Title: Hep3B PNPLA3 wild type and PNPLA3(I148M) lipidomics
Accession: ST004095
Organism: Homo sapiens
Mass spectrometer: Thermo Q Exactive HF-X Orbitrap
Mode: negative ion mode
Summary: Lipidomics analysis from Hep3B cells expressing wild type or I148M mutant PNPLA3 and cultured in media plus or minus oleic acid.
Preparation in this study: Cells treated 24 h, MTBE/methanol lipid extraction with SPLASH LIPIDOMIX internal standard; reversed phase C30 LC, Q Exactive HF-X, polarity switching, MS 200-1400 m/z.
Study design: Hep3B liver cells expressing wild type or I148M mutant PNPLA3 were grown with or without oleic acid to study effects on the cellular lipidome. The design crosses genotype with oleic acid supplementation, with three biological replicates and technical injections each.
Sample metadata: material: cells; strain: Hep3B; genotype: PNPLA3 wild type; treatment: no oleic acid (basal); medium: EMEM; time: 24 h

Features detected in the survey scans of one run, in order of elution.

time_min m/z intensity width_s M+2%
15.01 1161.7354 1.5e5 14 26
15.01 751.5151 5.6e4 9 -
15.01 784.6423 5.4e4 18 -
15.01 1449.8444 5.2e4 7 -
15.01 718.5622 4.2e4 5 -
15.01 844.6109 3.9e4 14 -
15.03 870.5627 5.4e4 9 -
15.05 725.5013 4.6e4 6 -
15.05 249.0360 4.3e4 7 -
15.06 979.6350 8.7e4 17 -
15.06 794.6154 7.9e4 6 -
15.06 727.6309 7.3e4 5 -
15.06 285.2070 5.1e4 14 -
15.06 1193.7884 4.1e4 9 -
15.08 911.6482 2.4e5 18 -
15.08 1194.7739 2.1e5 6 38
15.08 1347.8121 1.8e5 7 38
15.08 650.5731 1.5e5 6 -
15.08 221.1544 9.9e4 12 -
15.08 726.6230 9.6e4 4 -
15.08 511.4732 7.9e4 27 -
15.08 629.4915 6.5e4 6 -
15.08 1415.7989 5.9e4 6 -
15.08 243.1599 5.4e4 18 -
15.08 680.6201 5.1e4 5 -
15.08 579.5722 4.7e4 11 -
15.08 500.4385 4.5e4 15 -
15.09 311.1686 2.9e5 471 -
15.09 232.9863 2.8e5 14 -
15.09 509.4937 2.3e5 12 -
15.09 481.3323 2.3e5 11 -
15.09 523.5094 1.8e5 9 -
15.09 701.5843 1.7e5 12 -
15.09 657.5123 1.6e5 7 -
15.09 425.4000 1.4e5 11 -
15.09 537.5251 1.3e5 11 -
15.09 304.9139 1.2e5 150 -
15.09 473.2824 1.1e5 16 -
15.09 294.9527 9.8e4 14 -
15.09 277.1444 9.6e4 9 -
15.09 299.2591 8.3e4 7 -
15.09 826.5606 7.9e4 51 -
15.09 204.9700 7.7e4 9 -
15.09 283.2643 7.5e4 9 -
15.09 210.8836 7.3e4 12 -
15.09 565.5564 7.0e4 9 -
15.09 239.0923 6.9e4 20 -
15.09 211.0972 5.8e4 31 -
15.09 539.5045 5.3e4 11 -
15.09 285.2434 5.2e4 7 -
15.09 630.4951 5.1e4 6 -
15.09 243.1962 5.0e4 14 -
15.09 682.5987 4.9e4 4 -
15.09 462.3225 4.6e4 15 -
15.09 761.6049 4.6e4 13 -
15.09 1208.0264 4.5e4 5 -
15.09 773.6413 4.2e4 16 -
15.09 1356.7234 4.1e4 5 -
15.09 348.9540 4.1e4 53 -
15.09 336.9417 4.1e4 8 -
15.09 281.2486 4.0e4 10 -
15.09 220.1464 3.9e4 10 -
15.10 316.9477 2.6e5 12 -
15.10 495.4783 2.6e5 11 -
15.10 439.4155 2.2e5 11 -
15.10 683.5279 1.9e5 9 11
15.10 1106.7553 1.8e5 7 27
15.10 784.5869 1.7e5 14 -
15.10 446.9056 1.5e5 8 -
15.10 236.1051 1.3e5 11 -
15.10 368.9615 1.3e5 11 -
15.10 206.9722 1.2e5 283 -
15.10 743.5953 1.2e5 10 -
15.10 783.6372 1.1e5 18 -
15.10 411.3844 9.6e4 13 -
15.10 551.5410 9.4e4 9 -
15.10 656.5123 8.8e4 7 -
15.10 362.9411 8.2e4 9 -
15.10 297.2434 7.9e4 13 -
15.10 313.2385 7.2e4 13 -
15.10 255.2328 6.7e4 8 -
15.10 300.9747 6.6e4 10 -
15.10 513.4512 6.1e4 10 -
15.10 1234.0408 5.2e4 5 -
15.10 409.3112 4.9e4 9 -
15.10 372.9013 4.8e4 15 -
15.10 479.4472 4.7e4 8 -
15.10 980.6384 4.6e4 14 -
15.10 212.8814 4.6e4 12 -
15.10 757.6473 4.4e4 9 -
15.10 588.8975 4.0e4 22 -
15.10 521.4937 3.9e4 7 -
15.12 453.4313 3.1e5 11 -
15.12 378.9183 2.2e5 9 -
15.12 395.3893 1.7e5 6 -
15.12 264.9343 1.5e5 25 -
15.12 912.6509 1.3e5 18 -
15.12 452.9227 1.3e5 11 -
15.12 1142.7328 8.8e4 6 55
15.12 1288.7367 8.8e4 8 -
15.12 682.5292 7.8e4 7 -
15.12 242.1760 7.2e4 12 -
15.12 271.2280 5.9e4 12 -
15.12 283.1915 5.3e4 12 -
15.12 440.8884 5.2e4 8 -
15.12 455.4107 4.9e4 15 -
15.12 527.3379 4.8e4 10 -
15.12 1262.0362 4.7e4 8 -
15.12 332.9216 4.5e4 10 -
15.12 383.3531 4.3e4 8 -
15.12 685.5887 4.2e4 10 -
15.12 493.4624 4.2e4 13 -
15.12 739.5542 4.0e4 6 -
15.12 309.1710 4.0e4 10 -
15.12 369.3373 4.0e4 9 -
15.12 482.8766 3.9e4 6 -
15.14 499.4354 1.3e5 14 -
15.14 397.3685 1.1e5 10 -
15.14 514.8929 1.0e5 9 -
15.14 555.4988 1.0e5 13 -
15.14 1289.8453 9.2e4 7 -
15.14 702.5864 8.4e4 12 -
15.14 655.5078 6.7e4 8 -
15.14 288.9364 6.2e4 55 -
15.14 315.2539 6.2e4 13 -
15.14 250.1086 5.2e4 13 -
15.14 257.1758 5.0e4 13 -
15.14 404.9292 4.9e4 7 -
15.14 247.8196 4.1e4 14 -
15.14 541.4830 3.9e4 20 -
15.14 576.8634 3.9e4 9 -
15.15 228.9054 2.3e5 40 -
15.15 527.4668 1.6e5 14 -
15.15 520.9100 1.5e5 12 -
15.15 583.5299 7.1e4 12 -
15.15 582.8807 6.4e4 11 -
15.15 311.2228 5.6e4 14 -
15.15 269.2122 5.4e4 14 -
15.15 485.4198 4.5e4 12 -
15.15 239.1287 4.5e4 30 -
15.17 846.6689 1.5e5 9 -
15.17 709.5437 1.3e5 7 -
15.17 689.5364 1.0e5 5 -
15.17 650.8681 4.2e4 16 -
15.17 274.9768 4.1e4 19 -
15.18 906.6351 9.5e4 5 -
15.18 754.5766 4.9e4 15 -
15.20 814.6423 3.1e5 9 16
15.20 702.5464 4.8e4 7 -
15.21 1016.7258 2.9e5 7 25
15.21 329.0326 2.2e5 57 -
15.21 970.7181 4.1e4 5 -
15.23 864.5744 6.6e4 9 -
15.24 758.5709 3.4e5 17 18
15.24 596.5624 1.5e5 6 -
15.24 1188.7537 8.9e4 11 -
15.26 728.5607 2.9e5 12 12
15.26 1068.6879 1.3e5 6 25
15.26 700.6106 5.9e4 6 -
15.26 861.6384 4.9e4 10 -
15.26 827.5634 4.4e4 23 -
15.26 894.6227 4.3e4 13 -
15.26 890.5879 4.0e4 7 -
15.27 824.6629 2.3e5 6 -
15.27 938.6556 1.9e5 6 19
15.27 768.5977 9.7e4 6 -
15.27 664.5503 8.2e4 6 -
15.27 638.5731 4.0e4 6 -
15.29 1032.7206 1.4e5 8 30
15.30 1187.7500 1.3e5 13 -
15.32 820.5877 2.1e5 7 -
15.32 819.6514 2.0e5 22 -
15.32 869.6773 1.6e5 19 -
15.32 694.5607 6.5e4 5 -
15.32 232.9306 5.2e4 35 -
15.32 1189.7574 4.2e4 10 -
15.33 886.6364 7.1e4 23 -
15.33 934.6555 4.6e4 23 -
15.33 297.0590 4.1e4 26 -
15.35 872.6376 1.2e5 23 -
15.35 1534.8976 5.1e4 5 -
15.38 885.6350 1.5e5 22 -
15.38 844.5991 6.5e4 17 -
15.38 953.6199 4.2e4 23 -
15.38 595.3256 4.0e4 26 -
15.41 846.6236 3.4e5 29 -
15.41 846.5639 1.2e5 6 -
15.41 1246.7663 1.1e5 6 45
15.41 1058.6974 6.8e4 8 -
15.41 230.9313 4.7e4 34 -
15.41 922.6583 4.6e4 4 -
15.41 1279.8237 4.5e4 6 -
15.41 685.5060 4.0e4 34 -
15.42 820.6065 9.9e4 12 -
15.42 860.5898 5.7e4 28 -
15.42 1132.7729 4.7e4 6 -
15.44 808.5867 2.7e5 7 -
15.44 1369.8567 2.6e5 8 39
15.44 762.6012 2.4e5 110 -
15.44 1331.8172 2.3e5 6 34
